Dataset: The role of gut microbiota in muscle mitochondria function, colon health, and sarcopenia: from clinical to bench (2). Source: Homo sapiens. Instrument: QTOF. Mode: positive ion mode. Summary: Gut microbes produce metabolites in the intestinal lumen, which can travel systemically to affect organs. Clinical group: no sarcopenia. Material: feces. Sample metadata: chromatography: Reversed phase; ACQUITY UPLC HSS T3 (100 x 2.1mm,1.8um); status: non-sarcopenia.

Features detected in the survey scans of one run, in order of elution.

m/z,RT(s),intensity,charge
468.2,217,1.0e3,-
453.3,217,5.8e2,-
160.0,217,3.4e2,-
132.0,217,3.1e2,-
241.1,217,6.0e2,-
475.3,217,5.7e2,-
547.3,218,8.0e2,-
597.0,218,5.9e2,-
181.0,218,1.5e3,-
78.0,219,1.3e3,-
172.1,219,5.3e2,-
191.6,219,1.9e3,-
154.1,219,1.6e3,-
95.1,219,1.6e3,-
306.1,219,1.4e3,-
697.4,219,1.4e3,-
135.1,219,1.2e3,-
145.1,219,6.2e2,-
144.1,219,6.2e2,-
192.1,219,5.5e2,-
289.1,219,5.2e2,-
131.1,219,4.7e2,-
125.1,219,4.5e2,-
148.1,219,4.2e2,-
339.0,219,3.5e2,-
139.1,219,3.0e2,-
156.1,220,1.2e3,-
599.0,220,9.0e2,-
138.1,220,5.5e2,-
210.1,220,4.4e2,-
139.6,220,4.2e2,-
182.1,220,3.3e2,-
338.2,221,1.3e3,-
327.2,221,6.7e2,-
335.7,221,5.6e2,-
211.1,222,5.2e2,-
842.5,222,2.9e2,-
265.1,222,1.6e3,-
179.1,222,5.3e2,-
281.1,222,4.8e2,-
561.4,223,1.6e3,1
186.1,223,1.1e3,-
188.1,223,1.0e3,-
625.3,223,5.8e2,-
243.1,223,3.9e2,-
263.1,223,3.3e2,-
468.2,223,9.2e2,-
325.2,223,5.2e2,-
461.4,223,5.1e2,-
254.1,223,2.8e2,-
318.2,224,7.9e2,-
81.1,224,3.4e2,-
174.1,224,1.2e3,-
177.9,224,3.4e2,-
241.1,224,3.1e2,-
253.1,225,1.5e3,-
741.4,225,1.2e3,-
251.1,225,7.8e2,-
891.5,225,3.2e2,-
452.3,225,6.2e2,-
223.1,225,5.7e2,-
94.0,225,3.9e2,-
455.3,225,2.9e2,-
454.8,226,5.9e2,-
197.1,226,4.3e2,-
886.5,226,5.4e2,-
457.2,226,2.7e2,-
360.2,227,1.9e3,-
349.2,227,1.6e3,-
358.2,227,1.0e3,-
355.7,227,6.7e2,-
357.2,227,4.3e2,-
226.1,227,3.4e2,-
355.2,227,1.6e3,-
346.7,227,9.3e2,-
360.7,227,6.8e2,-
349.7,227,5.5e2,-
113.1,227,3.1e2,-
308.6,228,7.1e2,-
227.1,228,8.5e2,-
223.1,228,3.8e2,-
339.0,228,3.3e2,-
249.1,229,6.1e2,-
930.5,229,9.0e2,1
474.8,229,6.9e2,-
935.5,229,6.4e2,-
329.7,229,3.3e2,-
780.5,230,1.8e3,1
337.7,230,1.7e3,-
474.3,230,1.5e3,-
329.2,230,1.4e3,-
340.2,230,1.3e3,-
785.4,230,8.5e2,-
477.3,230,7.6e2,-
401.7,230,6.5e2,-
337.2,230,6.3e2,-
399.2,230,6.0e2,-
326.7,230,5.0e2,-
335.2,230,4.8e2,-
465.8,230,4.7e2,-
340.7,230,4.6e2,-
476.8,230,1.7e3,-
221.1,230,5.9e2,-
479.2,230,5.7e2,-
263.1,230,2.9e2,-
352.2,231,8.4e2,-
130.2,231,3.0e2,-
265.1,231,3.4e2,-
512.3,231,3.1e2,-
382.7,232,6.9e2,-
203.1,232,6.0e2,-
159.1,232,5.4e2,-
183.1,232,4.8e2,-
380.7,232,3.8e2,-
115.1,232,3.7e2,-
380.2,232,1.5e3,-
371.2,232,1.4e3,-
377.7,232,1.3e3,-
368.7,232,1.2e3,-
325.2,232,7.6e2,-
387.7,232,6.4e2,-
119.1,232,6.3e2,-
371.7,232,5.3e2,-
390.2,232,5.1e2,-
369.2,232,4.9e2,-
279.2,232,3.0e2,-
211.1,232,2.7e2,-
291.1,233,1.5e3,-
269.1,233,1.2e3,-
241.1,233,9.8e2,-
509.2,233,3.0e2,-
232.0,233,1.5e3,-
979.5,233,1.3e3,1
86.5,233,7.1e2,-
258.6,233,6.6e2,-
506.8,233,4.7e2,-
501.8,233,4.4e2,-
181.1,233,4.1e2,-
236.6,233,3.7e2,-
107.0,233,3.7e2,-
501.3,234,9.7e2,-
257.1,234,8.9e2,-
308.6,234,6.8e2,-
128.1,234,5.5e2,-
223.1,234,4.4e2,-
295.2,234,3.9e2,-
496.8,234,1.3e3,-
499.3,234,1.3e3,-
824.5,234,1.2e3,1
829.4,234,7.3e2,-
423.7,234,7.0e2,-
487.8,234,6.2e2,-
421.3,234,5.8e2,-
490.3,234,4.8e2,-
362.7,234,4.8e2,-
697.4,235,1.7e3,-
362.2,235,1.6e3,-
351.2,235,1.1e3,-
348.7,235,1.1e3,-
360.2,235,9.6e2,-
357.7,235,6.9e2,-
359.2,235,5.4e2,-
100.1,235,4.2e2,-
351.7,235,3.4e2,-
293.1,235,3.1e2,-
157.0,235,9.1e2,-
366.3,235,6.9e2,-
339.1,235,6.0e2,-
281.2,235,2.8e2,-
229.2,236,7.0e2,-
251.2,236,5.2e2,-
409.7,237,1.1e3,-
404.7,237,1.1e3,-
215.0,237,3.2e2,-
390.7,237,1.7e3,-
393.2,237,1.6e3,-
523.8,237,1.2e3,-
528.8,237,9.7e2,-
412.2,237,8.0e2,-
531.3,237,7.2e2,-
391.2,237,5.7e2,-
393.7,237,5.5e2,-
512.8,237,4.7e2,-
461.4,237,4.3e2,-
173.0,237,3.9e2,-
509.8,238,1.0e3,-
512.3,238,7.8e2,-
529.3,238,7.4e2,-
510.3,238,4.9e2,-
443.3,238,7.8e2,-
382.2,239,1.3e3,-
868.5,239,1.1e3,-
445.8,239,7.8e2,-
873.5,239,4.2e2,-
761.4,239,1.7e3,-
325.2,239,1.2e3,-
373.2,239,1.1e3,-
392.2,239,4.6e2,-
389.7,239,4.3e2,-
384.2,240,1.4e3,-
347.2,240,1.2e3,-
741.4,240,1.2e3,-
370.7,240,1.1e3,-
384.7,240,6.5e2,-
182.1,240,6.2e2,-
381.2,240,5.0e2,-
534.8,240,4.9e2,-
164.1,240,4.3e2,-
531.8,240,1.2e3,-
551.3,240,9.0e2,-
532.3,240,8.7e2,-
553.8,240,6.5e2,-
1083.6,240,3.8e2,-
237.1,240,3.6e2,-
550.8,241,1.9e3,1
545.8,241,1.9e3,-
553.3,241,1.1e3,-
534.3,241,8.8e2,-
202.0,241,8.3e2,-
278.0,241,4.9e2,-
460.3,241,3.4e2,-
426.7,241,1.1e3,-
415.2,241,9.4e2,-
366.3,241,7.4e2,-
250.6,241,5.2e2,-
196.0,241,3.8e2,-
431.7,242,1.1e3,-
412.7,242,1.1e3,-
273.2,242,7.5e2,-
434.2,242,6.4e2,-
153.6,242,1.6e3,-
306.1,242,7.6e2,-
415.7,242,4.3e2,-
87.0,242,3.2e2,-
141.0,242,2.8e2,-
785.4,243,1.6e3,-
465.3,243,6.8e2,-
912.5,243,6.3e2,-
467.8,243,5.0e2,-
94.0,243,3.7e2,-
575.3,243,1.5e3,1
401.8,243,1.1e3,-
553.8,244,1.8e3,1
573.3,244,1.5e3,-
404.2,244,1.2e3,-
556.3,244,1.1e3,-
406.2,244,1.1e3,-
805.4,244,1.0e3,-
554.3,244,9.9e2,-
575.8,244,8.6e2,-
556.8,244,6.8e2,-
392.7,244,6.2e2,-
395.2,244,6.2e2,-
406.7,244,5.7e2,-
411.7,244,5.6e2,-
198.0,244,4.3e2,-
482.3,244,3.7e2,-
130.1,245,1.8e3,-
780.5,245,1.6e3,1
206.1,245,1.0e3,-
377.4,245,6.1e2,-
285.1,245,4.3e2,-
89.1,245,4.0e2,-
160.1,245,3.4e2,-
304.0,245,3.4e2,-
244.0,245,1.2e3,-
454.2,245,5.2e2,-
222.1,245,3.2e2,-
889.4,246,1.3e3,1
453.7,246,1.0e3,-
448.7,246,9.1e2,-
434.8,246,8.8e2,-
456.2,246,6.8e2,-
631.8,246,6.6e2,-
437.2,246,6.2e2,-
595.3,247,1.9e3,-
575.8,247,1.5e3,1
597.8,247,1.1e3,-
576.3,247,9.5e2,-
578.3,247,9.0e2,-
578.8,247,6.6e2,-
829.5,247,1.6e3,-
227.1,247,6.3e2,-
109.1,247,6.1e2,-
487.3,247,4.5e2,-
167.1,247,4.0e2,-
359.2,247,2.9e2,-
423.8,248,8.4e2,-
428.2,248,7.0e2,-
653.8,248,3.6e2,-
426.3,248,8.6e2,-
849.4,248,6.1e2,-
824.5,249,9.8e2,-
70.0,249,3.4e2,-
456.8,249,5.0e2,-
478.2,249,4.2e2,-
597.9,250,1.8e3,1
468.3,250,1.6e3,-
619.8,250,1.6e3,1
470.2,250,1.2e3,-
600.3,250,1.0e3,-
598.4,250,8.8e2,-
470.7,250,6.5e2,-
933.5,250,6.2e2,-
475.8,250,5.8e2,-
600.8,250,5.5e2,-
103.0,250,3.8e2,-
675.9,251,7.0e2,-
175.0,251,3.5e2,-
401.2,251,3.5e2,-
339.0,251,3.0e2,-
877.5,252,1.2e3,1
448.3,252,8.4e2,-
450.2,252,5.3e2,-
105.0,252,4.0e2,-
641.8,252,1.7e3,1
447.8,252,1.6e3,-
622.3,252,7.8e2,-
622.8,252,4.9e2,-
187.1,252,4.7e2,-
405.2,252,3.5e2,-
258.1,252,3.3e2,-
619.9,253,1.3e3,-
492.3,253,1.0e3,-
676.4,253,8.6e2,-
620.4,253,6.5e2,-
130.2,253,2.4e2,-
461.4,253,1.6e3,1
490.3,253,1.4e3,-
487.8,253,1.3e3,-
868.5,253,5.9e2,-
497.8,253,4.7e2,-
492.8,253,4.6e2,-
500.2,253,4.5e2,-
697.9,254,1.0e3,-
644.4,255,6.2e2,-
467.3,255,1.1e3,-
641.9,255,1.1e3,-
642.4,255,7.2e2,-
509.3,255,7.0e2,-
467.8,255,5.0e2,-
644.9,255,4.3e2,-
916.6,256,1.5e3,1
469.8,256,9.7e2,-
921.5,256,6.4e2,-
472.3,256,3.5e2,-
160.0,256,2.6e2,-
719.9,256,1.1e3,-
141.0,256,7.3e2,-
223.0,256,6.0e2,-
470.3,256,5.0e2,-
299.0,256,5.0e2,-
509.3,257,1.9e3,-
1000.6,257,1.8e3,1
511.8,257,1.7e3,-
1005.5,257,1.1e3,1
509.8,257,1.0e3,-
512.3,257,6.8e2,-
182.0,257,5.4e2,-
265.0,257,4.2e2,-
663.9,257,9.0e2,-
720.4,257,7.2e2,-
514.3,257,4.6e2,-
664.4,258,5.6e2,-
70.0,258,3.3e2,-
405.2,258,3.2e2,-
741.9,258,1.2e3,-
383.2,258,4.7e2,-
666.4,258,4.6e2,-
489.3,259,7.7e2,-
637.3,259,3.1e2,-
130.2,259,2.7e2,-
491.8,259,6.9e2,-
960.6,259,5.9e2,-
263.0,259,3.7e2,-
707.9,260,1.8e3,1
531.3,260,1.3e3,-
1044.6,260,7.1e2,-
531.8,260,6.6e2,-
94.0,260,3.5e2,-
688.4,260,3.3e2,-
533.8,260,8.7e2,-
534.3,260,4.9e2,-
763.9,261,9.5e2,-
685.9,261,6.0e2,-
201.1,261,4.7e2,-
83.1,261,4.0e2,-
343.1,261,3.9e2,-
145.0,261,2.7e2,-
101.1,262,4.8e2,-
375.2,262,4.6e2,-
764.4,262,1.0e3,-
511.3,262,5.7e2,-
264.1,262,5.6e2,-
707.9,262,5.0e2,-
55.1,262,4.7e2,-
486.9,262,4.0e2,-
513.8,262,3.6e2,-
708.4,262,3.1e2,-
353.2,263,1.5e3,-
